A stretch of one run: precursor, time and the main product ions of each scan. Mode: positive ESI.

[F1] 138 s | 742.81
mz: [555.5709, 626.3378, 628.2497, 671.2285, 683.3652, 684.1533, 698.2424, 699.1503, 700.1859, 705.3075, 706.3298, 723.3523, 724.4320, 725.4031]
intensity: [19, 16, 14, 29, 15, 18, 28, 100, 24, 18, 15, 42, 74, 54]

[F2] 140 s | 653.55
mz: [521.2523, 535.2504, 536.9713, 539.3306, 594.2806, 595.2531, 596.5956, 608.2269, 609.3447, 616.3975, 617.2269, 634.3237, 635.3643, 636.1859]
intensity: [27, 20, 28, 25, 33, 44, 20, 41, 26, 29, 30, 100, 92, 67]

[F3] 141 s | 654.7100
mz: [534.9968, 537.8732, 538.6738, 540.4688, 541.3671, 594.2039, 596.2960, 609.3655, 610.3615, 611.3281, 618.4817, 635.4823, 636.3922, 637.3722]
intensity: [19, 18, 20, 51, 21, 25, 37, 24, 38, 22, 26, 55, 100, 52]

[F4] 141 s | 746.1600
mz: [627.1392, 629.2742, 630.2615, 667.3904, 674.2788, 675.2067, 687.3604, 688.4315, 701.1948, 702.2335, 703.3350, 709.2786, 727.3740, 728.4006]
intensity: [14, 27, 20, 16, 42, 30, 39, 16, 37, 84, 65, 30, 100, 57]

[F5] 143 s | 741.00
mz: [610.1693, 624.0215, 624.9257, 626.0077, 667.3822, 668.2826, 682.3653, 695.5502, 696.3680, 697.2562, 703.9644, 721.6493, 722.3834, 723.3064]
intensity: [18, 29, 19, 28, 21, 95, 35, 17, 37, 17, 16, 32, 54, 100]

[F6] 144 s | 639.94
mz: [362.2871, 507.1427, 522.9929, 525.2162, 526.2291, 579.2196, 580.8979, 582.2759, 595.3013, 596.4174, 603.3454, 621.2468, 622.2964, 623.2864]
intensity: [18, 10, 10, 10, 18, 13, 15, 14, 27, 12, 14, 41, 100, 32]

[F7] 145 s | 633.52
mz: [501.3722, 512.4332, 513.4185, 516.8585, 519.5959, 551.5185, 574.1963, 575.3035, 588.2180, 589.3981, 596.8204, 614.2400, 615.3229, 616.3843]
intensity: [19, 73, 24, 35, 24, 23, 29, 100, 29, 20, 52, 37, 86, 22]

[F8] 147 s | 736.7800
mz: [507.4906, 591.5040, 615.5782, 616.5930, 620.3972, 663.7149, 664.3266, 665.2784, 677.3904, 678.2484, 692.0601, 717.3894, 718.3190, 719.2711]
intensity: [6, 7, 100, 30, 4, 4, 43, 12, 5, 8, 11, 6, 7, 5]

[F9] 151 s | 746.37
mz: [627.1767, 629.2756, 632.3345, 675.1969, 685.3135, 686.5597, 687.3055, 701.0864, 702.0929, 703.0626, 709.3060, 727.4106, 728.3049, 729.0447]
intensity: [16, 30, 14, 35, 15, 18, 24, 31, 53, 100, 19, 69, 35, 14]

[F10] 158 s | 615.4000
mz: [499.1431, 500.1695, 555.3136, 556.4163, 557.3212, 558.3100, 559.3625, 570.4864, 575.8373, 576.7123, 578.3235, 596.2486, 597.3146, 598.3513]
intensity: [26, 22, 59, 100, 37, 56, 27, 19, 28, 19, 24, 73, 51, 21]

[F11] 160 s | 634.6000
mz: [512.9098, 513.6013, 516.0303, 517.7869, 520.2258, 553.6000, 576.1896, 590.2853, 591.4108, 597.4699, 598.4177, 615.5977, 616.3549, 617.2267]
intensity: [9, 100, 14, 11, 20, 15, 54, 21, 12, 13, 10, 13, 26, 9]

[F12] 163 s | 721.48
mz: [517.2826, 538.1779, 555.2474, 600.5472, 604.6372, 646.3669, 656.5060, 662.2565, 664.3334, 677.2462, 685.2556, 702.3741, 703.2982, 704.3007]
intensity: [65, 34, 53, 30, 45, 36, 33, 34, 35, 27, 27, 100, 63, 49]

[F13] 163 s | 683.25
mz: [499.4897, 500.3428, 517.3267, 564.6644, 566.3422, 569.1432, 622.3085, 624.3680, 638.3721, 639.2822, 646.3514, 664.5380, 665.3961, 666.1626]
intensity: [36, 30, 29, 17, 34, 18, 24, 29, 26, 29, 18, 100, 40, 49]

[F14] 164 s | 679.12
mz: [543.5798, 558.6292, 560.3152, 561.5557, 562.4160, 607.2125, 618.2391, 620.3863, 634.3044, 635.2121, 636.2400, 642.2437, 660.3488, 661.3677]
intensity: [14, 8, 100, 20, 18, 10, 14, 21, 12, 32, 7, 9, 21, 17]

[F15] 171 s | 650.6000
mz: [496.3657, 518.3701, 527.5520, 529.6213, 534.0071, 536.2726, 537.4057, 592.3160, 606.3915, 613.4342, 614.2738, 631.3817, 632.4312, 633.4820]
intensity: [32, 25, 54, 78, 39, 33, 22, 38, 25, 23, 55, 75, 100, 42]

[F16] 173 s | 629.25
mz: [510.4023, 511.3639, 512.4571, 534.2542, 568.2142, 570.2729, 571.3800, 584.3145, 585.2834, 590.2672, 592.4598, 610.3385, 611.2537, 612.3047]
intensity: [100, 26, 15, 7, 21, 23, 15, 10, 9, 7, 18, 44, 26, 7]

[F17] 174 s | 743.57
mz: [555.4017, 626.3938, 628.1431, 671.1431, 673.2249, 684.4307, 686.3898, 698.5371, 699.1913, 700.1290, 701.1793, 724.3855, 725.3728, 726.3247]
intensity: [44, 16, 18, 30, 36, 24, 22, 49, 79, 47, 87, 45, 100, 32]

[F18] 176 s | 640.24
mz: [362.3745, 513.4341, 523.3405, 525.2208, 526.2626, 562.3080, 579.4575, 581.3106, 595.2826, 596.2604, 603.3107, 621.5411, 622.3025, 623.2485]
intensity: [18, 13, 14, 23, 37, 16, 17, 38, 50, 26, 26, 85, 100, 36]

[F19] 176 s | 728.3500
mz: [562.4879, 596.3130, 597.4353, 610.8430, 614.2970, 641.4587, 669.3820, 670.4411, 683.2875, 685.2789, 691.4955, 709.4208, 710.2899, 711.2833]
intensity: [18, 30, 19, 22, 16, 27, 38, 32, 27, 18, 31, 98, 100, 20]

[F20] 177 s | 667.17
mz: [535.3549, 544.5060, 546.6135, 548.4814, 550.5229, 595.2385, 606.3746, 608.4547, 622.4836, 623.2497, 624.1945, 630.3892, 648.3531, 649.3839]
intensity: [19, 16, 18, 28, 40, 50, 23, 42, 27, 100, 29, 27, 74, 52]

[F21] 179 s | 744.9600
mz: [517.3054, 625.9052, 657.3159, 666.2595, 673.1724, 685.4900, 686.5261, 701.0582, 702.0911, 707.1627, 708.2424, 725.4182, 726.4722, 727.4171]
intensity: [6, 6, 9, 7, 33, 7, 15, 100, 19, 6, 6, 44, 46, 18]

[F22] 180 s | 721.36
mz: [499.3115, 517.2510, 538.2785, 555.2074, 604.2889, 646.5392, 662.2252, 663.3297, 664.3784, 676.3558, 684.3333, 702.4503, 703.3993, 704.2423]
intensity: [20, 42, 18, 26, 26, 14, 28, 29, 25, 23, 20, 100, 45, 29]

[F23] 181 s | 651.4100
mz: [532.6791, 533.3126, 536.1690, 537.2604, 590.4171, 592.2769, 593.3510, 606.4169, 607.4106, 608.4655, 614.3077, 615.2119, 632.4558, 633.3184]
intensity: [25, 34, 29, 55, 35, 85, 41, 39, 38, 32, 68, 31, 100, 92]

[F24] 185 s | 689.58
mz: [519.2568, 527.3546, 555.9789, 557.1636, 624.3092, 629.3143, 630.3938, 631.2904, 644.4633, 652.4698, 653.4435, 670.3713, 671.3621, 672.2058]
intensity: [24, 19, 20, 53, 21, 30, 33, 40, 39, 20, 21, 100, 69, 74]

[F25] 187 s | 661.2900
mz: [541.5670, 544.4280, 545.1062, 546.2890, 588.1158, 600.5815, 602.3073, 603.1713, 616.3204, 617.2892, 624.2223, 625.2795, 642.2743, 643.3418]
intensity: [98, 71, 30, 42, 31, 30, 54, 42, 33, 22, 29, 23, 100, 73]

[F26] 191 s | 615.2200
mz: [496.4645, 500.4227, 501.4379, 555.2358, 556.3665, 557.3541, 558.2843, 559.2475, 570.3199, 575.8602, 577.1265, 578.3569, 596.2487, 597.2626]
intensity: [14, 15, 15, 20, 100, 23, 33, 22, 19, 17, 14, 18, 57, 24]

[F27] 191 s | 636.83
mz: [519.8170, 520.8375, 522.1432, 564.4849, 576.3737, 578.2820, 579.3989, 592.3316, 593.3414, 594.3586, 599.9929, 609.3459, 618.2253, 619.3203]
intensity: [40, 20, 53, 37, 32, 80, 19, 45, 26, 17, 24, 30, 100, 35]

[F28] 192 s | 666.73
mz: [534.3043, 543.5922, 544.5726, 545.5572, 550.5275, 595.1731, 608.0936, 621.4243, 622.5322, 623.2575, 624.3468, 630.1898, 647.4279, 648.3763]
intensity: [28, 48, 25, 50, 35, 40, 30, 22, 40, 100, 18, 23, 25, 65]

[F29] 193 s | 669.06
mz: [517.0350, 550.6625, 552.0220, 552.7162, 555.3403, 608.2242, 609.3123, 610.3179, 624.3130, 625.1122, 632.2429, 633.3813, 650.3602, 651.3572]
intensity: [17, 38, 33, 17, 25, 17, 25, 73, 26, 42, 50, 18, 100, 53]

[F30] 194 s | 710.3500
mz: [556.4856, 587.5849, 589.4703, 593.3024, 651.4685, 652.2571, 654.3477, 665.1880, 666.2429, 671.0614, 673.3518, 691.3710, 692.2719, 693.3782]
intensity: [11, 76, 100, 9, 15, 9, 20, 21, 12, 14, 25, 31, 75, 36]

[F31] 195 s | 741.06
mz: [621.6631, 622.4658, 625.0067, 626.0983, 668.2059, 680.0813, 682.0563, 682.8492, 696.2681, 703.8081, 722.0118, 722.6428, 723.2894, 724.3525]
intensity: [18, 24, 19, 54, 97, 31, 36, 35, 30, 18, 36, 44, 100, 23]

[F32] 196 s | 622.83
mz: [500.4662, 502.4407, 506.0759, 550.2673, 551.2971, 562.2744, 564.2070, 578.3052, 579.2314, 586.1089, 594.2427, 595.3112, 604.2222, 605.2911]
intensity: [36, 36, 43, 100, 41, 40, 55, 47, 75, 43, 37, 42, 98, 37]

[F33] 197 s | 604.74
mz: [484.4951, 485.8242, 486.8418, 487.9981, 488.8213, 523.3892, 524.5646, 546.5780, 547.3315, 560.3505, 568.2821, 585.5292, 586.2491, 587.4641]
intensity: [100, 7, 4, 4, 6, 4, 26, 9, 9, 9, 21, 8, 26, 5]

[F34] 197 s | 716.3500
mz: [562.3201, 597.1962, 599.2175, 600.3215, 602.2090, 655.3666, 657.2881, 658.4185, 671.3544, 677.2075, 678.2085, 679.2004, 697.2976, 698.3795]
intensity: [31, 29, 51, 44, 64, 71, 70, 54, 49, 30, 29, 60, 86, 100]

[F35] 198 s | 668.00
mz: [551.0742, 596.4857, 607.0181, 607.9214, 609.2465, 610.2828, 623.3362, 624.2280, 625.3408, 629.4496, 631.1003, 640.3556, 649.3392, 650.2893]
intensity: [18, 17, 18, 19, 54, 18, 38, 84, 23, 16, 31, 17, 100, 65]

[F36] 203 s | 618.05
mz: [497.4845, 501.0336, 502.0784, 520.2892, 537.4178, 557.2106, 559.2733, 560.1586, 561.2729, 573.4460, 574.4128, 581.2976, 599.3208, 600.4075]
intensity: [100, 46, 27, 30, 54, 43, 91, 33, 26, 42, 24, 71, 89, 72]

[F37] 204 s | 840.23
mz: [555.3826, 708.4376, 709.3048, 719.8353, 722.6830, 723.4314, 726.3341, 727.3413, 781.4054, 782.3632, 796.5051, 803.2644, 820.9918, 822.4995]
intensity: [39, 20, 21, 31, 33, 32, 40, 52, 60, 28, 23, 36, 30, 100]

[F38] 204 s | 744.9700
mz: [517.2759, 551.2073, 657.1539, 673.0983, 674.1411, 686.3958, 687.4751, 700.2454, 701.1010, 702.1173, 708.2373, 725.4429, 726.4327, 727.5128]
intensity: [11, 8, 8, 31, 11, 30, 9, 20, 100, 28, 11, 59, 58, 26]

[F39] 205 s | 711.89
mz: [591.1061, 594.9794, 597.2877, 598.2837, 653.2223, 654.4813, 655.4303, 667.3264, 669.3596, 675.0551, 681.7446, 693.2681, 694.2001, 695.3549]
intensity: [15, 22, 25, 16, 38, 23, 39, 14, 19, 30, 13, 68, 100, 14]

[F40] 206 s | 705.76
mz: [500.2008, 522.2049, 585.6929, 586.9595, 619.2303, 633.3383, 640.3892, 646.4982, 659.7265, 661.3362, 668.6309, 686.4366, 687.3621, 688.3690]
intensity: [15, 52, 16, 12, 21, 12, 18, 15, 11, 12, 12, 100, 80, 34]

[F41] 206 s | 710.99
mz: [589.5710, 592.1147, 594.2483, 596.5095, 651.5724, 652.4321, 654.3949, 666.2333, 672.0591, 674.2723, 691.5366, 692.3047, 693.2189, 694.2319]
intensity: [42, 27, 14, 15, 14, 22, 70, 23, 25, 28, 16, 60, 100, 63]

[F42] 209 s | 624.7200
mz: [493.4217, 507.8811, 552.2504, 553.3595, 564.3242, 565.6206, 566.3281, 567.1989, 579.2502, 580.2236, 588.1967, 596.1511, 606.1294, 607.2651]
intensity: [18, 30, 100, 27, 23, 19, 36, 17, 19, 52, 24, 24, 88, 70]

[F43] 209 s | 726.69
mz: [539.1797, 560.3118, 587.7045, 610.3904, 667.4441, 668.3361, 681.3425, 682.4245, 683.2821, 689.3632, 690.4110, 707.3998, 708.3429, 709.2889]
intensity: [29, 35, 22, 31, 51, 27, 33, 22, 25, 39, 22, 69, 100, 42]

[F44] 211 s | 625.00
mz: [506.0195, 508.0219, 508.8972, 525.1235, 552.2416, 553.3288, 565.3979, 566.2981, 567.4215, 580.2836, 581.2781, 596.3262, 606.2908, 607.2809]
intensity: [26, 23, 25, 19, 88, 28, 23, 52, 23, 61, 32, 40, 100, 48]

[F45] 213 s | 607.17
mz: [488.7253, 489.8800, 490.7006, 493.2642, 546.4736, 548.4700, 549.3029, 562.5298, 563.4055, 568.3163, 570.2911, 588.2722, 589.2476, 590.3512]
intensity: [19, 16, 31, 23, 19, 49, 38, 22, 19, 31, 44, 100, 45, 28]

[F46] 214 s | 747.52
mz: [547.4623, 560.3969, 630.3046, 633.2501, 675.2310, 686.3810, 688.4141, 689.3805, 702.3143, 703.2188, 704.2126, 710.4541, 728.2185, 729.3311]
intensity: [25, 29, 34, 19, 31, 28, 31, 20, 28, 100, 42, 17, 46, 40]

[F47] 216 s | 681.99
mz: [498.2082, 561.1611, 563.2361, 564.9010, 584.3477, 610.5886, 623.1861, 624.1917, 636.8348, 637.7041, 638.4277, 645.2817, 663.3292, 664.2789]
intensity: [56, 32, 33, 26, 49, 25, 51, 25, 30, 38, 69, 35, 83, 100]

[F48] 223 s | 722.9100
mz: [510.3512, 601.5596, 604.5812, 606.2347, 606.9003, 663.5997, 664.4775, 678.3452, 679.3394, 686.3521, 703.5358, 704.4366, 705.2941, 706.3149]
intensity: [28, 100, 34, 38, 27, 35, 45, 37, 28, 38, 89, 90, 74, 51]

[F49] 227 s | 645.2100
mz: [457.5053, 526.4032, 527.4941, 528.3845, 529.3437, 584.3223, 586.3115, 587.3003, 600.4408, 608.2968, 609.4377, 626.1564, 627.3667, 628.4591]
intensity: [22, 44, 22, 37, 27, 41, 83, 59, 35, 68, 30, 100, 76, 31]

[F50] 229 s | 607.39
mz: [489.1622, 493.3860, 546.6636, 547.4161, 548.3745, 549.2261, 562.3845, 563.3016, 568.4904, 570.4352, 571.3220, 588.1854, 589.3036, 590.2449]
intensity: [22, 22, 28, 22, 27, 57, 37, 25, 24, 37, 27, 72, 100, 56]

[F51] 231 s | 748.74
mz: [547.5185, 560.3975, 561.4227, 687.6274, 689.3660, 690.3283, 691.1666, 703.4490, 704.2266, 705.3135, 711.4196, 729.4081, 730.3516, 731.5037]
intensity: [100, 95, 36, 36, 32, 29, 27, 37, 49, 43, 46, 89, 87, 44]

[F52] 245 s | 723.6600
mz: [519.2877, 557.2493, 587.4476, 604.5021, 606.6493, 662.4053, 664.3404, 665.2727, 678.3131, 679.3801, 704.2468, 705.3434, 706.3368, 707.4540]
intensity: [25, 26, 60, 28, 23, 20, 47, 40, 25, 23, 65, 54, 100, 19]

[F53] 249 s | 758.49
mz: [510.5777, 555.4559, 638.9055, 642.4865, 644.3273, 687.2198, 713.5050, 714.5322, 715.2881, 716.2372, 721.4867, 739.5042, 740.3700, 741.2543]
intensity: [14, 12, 15, 12, 12, 17, 22, 38, 47, 13, 19, 71, 100, 37]

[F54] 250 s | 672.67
mz: [517.3723, 535.3358, 554.3024, 558.3463, 559.3672, 613.4045, 614.3152, 628.2837, 635.5682, 636.4808, 653.4550, 654.4479, 655.3927, 656.1365]
intensity: [10, 10, 15, 11, 21, 16, 22, 14, 14, 10, 100, 65, 23, 29]

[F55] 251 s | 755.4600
mz: [623.2620, 632.5714, 634.6589, 640.0596, 641.3849, 666.2597, 682.2244, 696.2310, 710.1641, 711.2031, 718.2947, 736.2749, 737.3007, 738.2627]
intensity: [4, 4, 5, 6, 9, 3, 5, 3, 5, 6, 3, 11, 43, 100]

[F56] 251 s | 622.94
mz: [500.5223, 506.0100, 550.2566, 551.3674, 562.2231, 563.8995, 564.6127, 578.4078, 579.2988, 586.2416, 594.7202, 595.4244, 604.3605, 605.1348]
intensity: [30, 34, 79, 45, 55, 42, 35, 56, 75, 35, 44, 31, 100, 60]

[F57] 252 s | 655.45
mz: [523.1599, 540.2585, 541.1862, 576.8391, 596.3356, 597.2988, 610.3073, 611.2710, 612.3270, 618.3241, 619.4265, 636.3694, 637.3062, 638.3168]
intensity: [20, 22, 25, 13, 26, 24, 21, 17, 15, 36, 13, 100, 57, 40]

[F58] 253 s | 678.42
mz: [557.5961, 560.3214, 561.3862, 562.1257, 562.8237, 607.3495, 618.3654, 619.3097, 620.2008, 634.3126, 635.2496, 641.4135, 659.5485, 660.3593]
intensity: [39, 100, 70, 12, 33, 16, 13, 32, 15, 15, 42, 21, 27, 42]

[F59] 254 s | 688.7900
mz: [500.3690, 517.3086, 518.2230, 523.4423, 533.4053, 556.1738, 613.3044, 630.3035, 631.4513, 643.6383, 652.4362, 669.4230, 670.3721, 671.2906]
intensity: [25, 24, 48, 20, 28, 37, 23, 47, 33, 33, 34, 55, 100, 44]

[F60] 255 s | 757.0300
mz: [510.3616, 624.2333, 640.0554, 641.0931, 642.2822, 684.4986, 685.3583, 697.5884, 698.4283, 712.3185, 713.2192, 737.4772, 739.1997, 740.2634]
intensity: [3, 4, 3, 3, 8, 4, 3, 3, 3, 8, 10, 6, 100, 13]

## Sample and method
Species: Pseudoalteromonas sp. OT59
MS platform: LTQ FT
Preparation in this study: Crude extracts of monocultures and co-culture interface, LTQ FT mass spectrometer, MS/MS data-dependent acquisition; n-butanol extraction for interface sample.
Treatment: monoculture
Title: Interaction between Pseudoalteromonas sp OT59 and Penicillium citrinum
Accession: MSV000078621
